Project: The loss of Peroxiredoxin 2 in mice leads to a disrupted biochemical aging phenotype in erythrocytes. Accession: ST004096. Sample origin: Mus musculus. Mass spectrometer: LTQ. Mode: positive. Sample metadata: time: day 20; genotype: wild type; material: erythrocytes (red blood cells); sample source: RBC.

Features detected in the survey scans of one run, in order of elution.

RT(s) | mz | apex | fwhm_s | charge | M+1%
39 | 567.6 | 8.0e3 | 1 | - | -
39 | 754.5 | 8.0e3 | 2 | - | -
39 | 573.5 | 7.9e3 | 3 | - | -
39 | 640.7 | 7.8e3 | 3 | - | -
39 | 379.8 | 7.7e3 | 6 | - | -
39 | 320.1 | 7.2e3 | 3 | - | -
39 | 686.6 | 7.0e3 | 3 | - | -
39 | 719.6 | 6.8e3 | 5 | - | -
39 | 534.6 | 6.6e3 | 2 | - | -
39 | 246.1 | 5.1e4 | 2 | - | -
39 | 156.1 | 4.4e4 | 2 | - | -
39 | 197.1 | 4.0e4 | 3 | - | -
39 | 416.6 | 3.8e4 | 1 | - | -
39 | 468.7 | 3.3e4 | 2 | - | -
39 | 213.2 | 3.1e4 | 2 | - | -
39 | 384.8 | 3.0e4 | 1 | - | -
39 | 332.8 | 2.9e4 | 1 | - | -
39 | 418.6 | 2.7e4 | 2 | - | -
39 | 484.7 | 2.7e4 | 2 | - | -
39 | 301.0 | 2.6e4 | 2 | - | -
39 | 636.4 | 2.5e4 | 2 | - | -
39 | 432.9 | 2.4e4 | 2 | 1 | 26
39 | 265.0 | 2.2e4 | 2 | - | -
39 | 552.7 | 2.2e4 | 2 | - | -
39 | 161.1 | 1.9e4 | 2 | - | -
39 | 321.1 | 1.8e4 | 2 | - | -
39 | 249.0 | 1.8e4 | 2 | - | -
39 | 536.7 | 1.7e4 | 2 | - | -
39 | 520.7 | 1.6e4 | 2 | - | -
39 | 516.6 | 1.6e4 | 2 | - | -
39 | 233.1 | 1.6e4 | 2 | - | -
39 | 454.9 | 1.6e4 | 2 | - | -
39 | 500.5 | 1.5e4 | 2 | - | -
39 | 235.1 | 1.5e4 | 2 | - | -
39 | 281.0 | 1.5e4 | 2 | - | -
39 | 568.6 | 1.4e4 | 2 | 1 | 35
39 | 389.7 | 1.3e4 | 3 | - | -
39 | 521.9 | 1.1e4 | 2 | 1 | 53
39 | 319.1 | 1.0e4 | 2 | - | -
39 | 537.7 | 1.0e4 | 2 | - | -
39 | 470.7 | 1.0e4 | 3 | - | -
39 | 772.3 | 1.0e4 | 2 | - | -
39 | 331.0 | 9.9e3 | 3 | - | -
39 | 347.0 | 9.7e3 | 2 | - | -
39 | 318.0 | 9.6e3 | 2 | - | -
39 | 538.6 | 9.5e3 | 2 | - | -
39 | 459.8 | 9.5e3 | 2 | - | -
39 | 542.7 | 9.3e3 | 3 | - | -
39 | 430.0 | 9.3e3 | 2 | - | -
39 | 431.9 | 7.9e3 | 3 | - | -
39 | 266.2 | 7.4e3 | 3 | - | -
39 | 527.8 | 7.4e3 | 5 | - | -
39 | 498.1 | 7.2e3 | 1 | - | -
39 | 771.4 | 6.9e3 | 3 | - | -
39 | 544.5 | 6.5e3 | 3 | - | -
39 | 456.9 | 6.5e3 | 2 | - | -
40 | 143.1 | 4.9e4 | 2 | - | -
40 | 164.1 | 4.6e4 | 1 | - | -
40 | 238.0 | 3.1e4 | 2 | - | -
40 | 299.0 | 2.5e4 | 2 | - | -
40 | 128.1 | 2.3e4 | 2 | - | -
40 | 305.0 | 1.8e4 | 2 | - | -
40 | 402.8 | 1.7e4 | 2 | - | -
40 | 241.0 | 1.6e4 | 2 | - | -
40 | 369.1 | 1.4e4 | 2 | - | -
40 | 263.1 | 1.0e4 | 3 | - | -
40 | 279.9 | 9.4e3 | 3 | - | -
40 | 112.2 | 8.0e3 | 2 | - | -
40 | 306.1 | 7.8e3 | 4 | - | -
40 | 451.7 | 6.8e3 | 2 | - | -
40 | 126.1 | 4.5e4 | 2 | - | -
40 | 283.1 | 2.4e4 | 9 | - | -
40 | 336.0 | 9.8e3 | 2 | - | -
40 | 444.9 | 9.6e3 | 7 | - | -
40 | 349.9 | 8.8e3 | 3 | - | -
40 | 413.7 | 7.4e3 | 2 | - | -
40 | 209.1 | 5.1e4 | 7 | - | -
40 | 225.1 | 3.3e4 | 4 | - | -
40 | 309.1 | 2.8e4 | 3 | - | -
40 | 276.3 | 2.7e4 | 3 | - | -
40 | 307.9 | 2.5e4 | 1 | - | -
40 | 312.9 | 2.3e4 | 7 | - | -
40 | 228.1 | 2.2e4 | 6 | - | -
40 | 307.1 | 2.0e4 | 2 | - | -
40 | 323.4 | 1.5e4 | 3 | - | -
40 | 313.9 | 1.4e4 | 2 | - | -
40 | 212.2 | 1.4e4 | 5 | - | -
40 | 302.2 | 1.3e4 | 5 | - | -
41 | 268.1 | 5.4e4 | 3 | 1 | 24
41 | 260.3 | 3.3e4 | 3 | - | -
41 | 267.1 | 1.2e4 | 4 | - | -
41 | 219.2 | 3.0e4 | 6 | - | -
41 | 447.8 | 2.6e4 | 4 | - | -
41 | 337.0 | 1.1e4 | 5 | - | -
41 | 293.2 | 6.6e3 | 1 | - | -
41 | 193.2 | 5.3e4 | 2 | - | -
41 | 355.3 | 3.4e4 | 2 | - | -
41 | 471.7 | 2.6e4 | 3 | - | -
41 | 335.0 | 8.8e3 | 2 | - | -
41 | 418.0 | 6.7e3 | 2 | - | -
42 | 248.1 | 3.3e4 | 2 | 1 | 24
42 | 163.1 | 2.5e4 | 14 | - | -
42 | 221.1 | 2.3e4 | 4 | - | -
42 | 373.1 | 2.1e4 | 7 | - | -
42 | 200.3 | 1.8e4 | 5 | - | -
42 | 370.4 | 1.3e4 | 4 | - | -
42 | 114.2 | 3.8e4 | 4 | - | -
42 | 284.3 | 2.7e4 | 5 | - | -
42 | 130.3 | 2.3e4 | 8 | - | -
42 | 252.1 | 1.1e4 | 2 | - | -
42 | 262.0 | 1.1e4 | 9 | - | -
42 | 301.1 | 6.8e3 | 2 | - | -
43 | 278.1 | 2.7e4 | 6 | - | -
43 | 113.1 | 1.8e4 | 6 | - | -
43 | 346.0 | 1.6e4 | 2 | - | -
43 | 140.2 | 8.8e3 | 2 | - | -
43 | 253.1 | 6.7e3 | 9 | - | -
43 | 280.1 | 1.4e4 | 9 | - | -
43 | 383.0 | 9.8e3 | 3 | - | -
43 | 292.2 | 1.3e4 | 2 | - | -
44 | 454.0 | 1.1e4 | 4 | - | -
44 | 543.8 | 6.4e3 | 3 | - | -
44 | 323.1 | 2.2e4 | 3 | - | -
44 | 272.1 | 1.6e4 | 4 | - | -
45 | 455.0 | 2.5e4 | 3 | 1 | 19
45 | 379.2 | 1.4e4 | 3 | 1 | 31
45 | 325.3 | 1.1e4 | 18 | - | -
45 | 372.1 | 9.2e3 | 13 | - | -
45 | 273.1 | 7.0e3 | 11 | - | -
45 | 310.1 | 1.1e4 | 3 | - | -
45 | 271.1 | 1.1e4 | 16 | - | -
45 | 509.9 | 6.8e3 | 2 | 1 | 48
46 | 244.1 | 1.7e4 | 2 | - | -
46 | 277.1 | 1.1e4 | 6 | - | -
47 | 369.3 | 4.7e4 | 7 | 1 | 32
47 | 144.1 | 2.8e4 | 3 | - | -
47 | 184.1 | 2.3e4 | 4 | - | -
47 | 394.4 | 2.2e4 | 5 | - | -
47 | 411.1 | 1.1e4 | 3 | 1 | 35
48 | 268.1 | 1.4e4 | 3 | - | -
48 | 252.2 | 9.1e3 | 4 | - | -
48 | 296.1 | 7.5e3 | 5 | - | -
48 | 274.1 | 8.9e3 | 4 | - | -
49 | 298.2 | 7.3e3 | 6 | - | -
49 | 346.0 | 2.2e4 | 4 | 1 | 21
49 | 229.2 | 1.5e4 | 2 | - | -
49 | 247.1 | 1.3e4 | 8 | - | -
50 | 246.1 | 4.2e4 | 5 | - | -
50 | 175.1 | 3.2e4 | 4 | - | -
50 | 222.1 | 1.1e4 | 4 | - | -
50 | 245.1 | 9.3e3 | 14 | - | -
51 | 269.1 | 3.8e4 | 2 | 1 | 19
51 | 371.0 | 2.2e4 | 13 | - | -
51 | 176.1 | 1.2e4 | 3 | - | -
51 | 309.0 | 1.1e4 | 4 | - | -
51 | 292.0 | 1.2e4 | 3 | - | -
51 | 314.1 | 1.1e4 | 3 | - | -
51 | 394.4 | 2.3e4 | 4 | - | -
51 | 293.1 | 1.4e4 | 8 | - | -
52 | 315.1 | 9.3e3 | 7 | - | -
53 | 301.1 | 7.1e3 | 4 | - | -
53 | 336.1 | 2.1e4 | 5 | - | -
53 | 577.9 | 8.4e3 | 2 | - | -
54 | 278.2 | 3.9e4 | 3 | - | -
56 | 249.1 | 3.8e4 | 3 | 1 | 22
57 | 437.2 | 1.1e4 | 2 | 1 | 21
57 | 487.2 | 1.5e4 | 2 | 1 | 29
59 | 146.1 | 1.4e4 | 5 | - | -
59 | 411.3 | 1.0e4 | 6 | 1 | 41
59 | 194.1 | 7.6e3 | 16 | - | -
60 | 162.1 | 3.7e4 | 2 | - | -
60 | 240.1 | 9.4e3 | 4 | - | -
60 | 484.3 | 3.7e4 | 4 | 1 | 30
60 | 133.1 | 2.8e4 | 3 | - | -
60 | 394.4 | 2.5e4 | 3 | - | -
60 | 218.2 | 1.9e4 | 3 | - | -
60 | 224.1 | 1.7e4 | 3 | - | -
60 | 274.1 | 1.1e4 | 2 | - | -
60 | 256.1 | 1.5e4 | 2 | - | -
60 | 536.0 | 6.3e3 | 2 | 1 | 40
61 | 212.1 | 1.3e4 | 4 | - | -
61 | 233.2 | 9.7e3 | 7 | - | -
61 | 300.1 | 6.5e3 | 7 | - | -
61 | 526.9 | 2.3e4 | 10 | - | -
62 | 130.1 | 5.4e4 | 2 | - | -
62 | 428.0 | 2.8e4 | 11 | 1 | 18
62 | 437.1 | 1.5e4 | 2 | 1 | 21
63 | 409.1 | 3.7e4 | 2 | 1 | 27
63 | 394.4 | 2.5e4 | 3 | - | -
64 | 487.1 | 2.5e4 | 1 | - | -
64 | 216.2 | 8.8e3 | 15 | - | -
65 | 563.2 | 1.5e4 | 2 | - | -
65 | 329.8 | 1.4e4 | 4 | - | -
65 | 560.0 | 7.3e3 | 2 | - | -
65 | 577.2 | 6.8e3 | 2 | - | -
65 | 563.8 | 3.5e4 | 2 | 1 | 25
65 | 230.0 | 3.2e4 | 2 | - | -
65 | 276.0 | 1.6e4 | 2 | - | -
65 | 357.0 | 1.5e4 | 3 | 1 | 39
65 | 535.2 | 1.0e4 | 2 | - | -
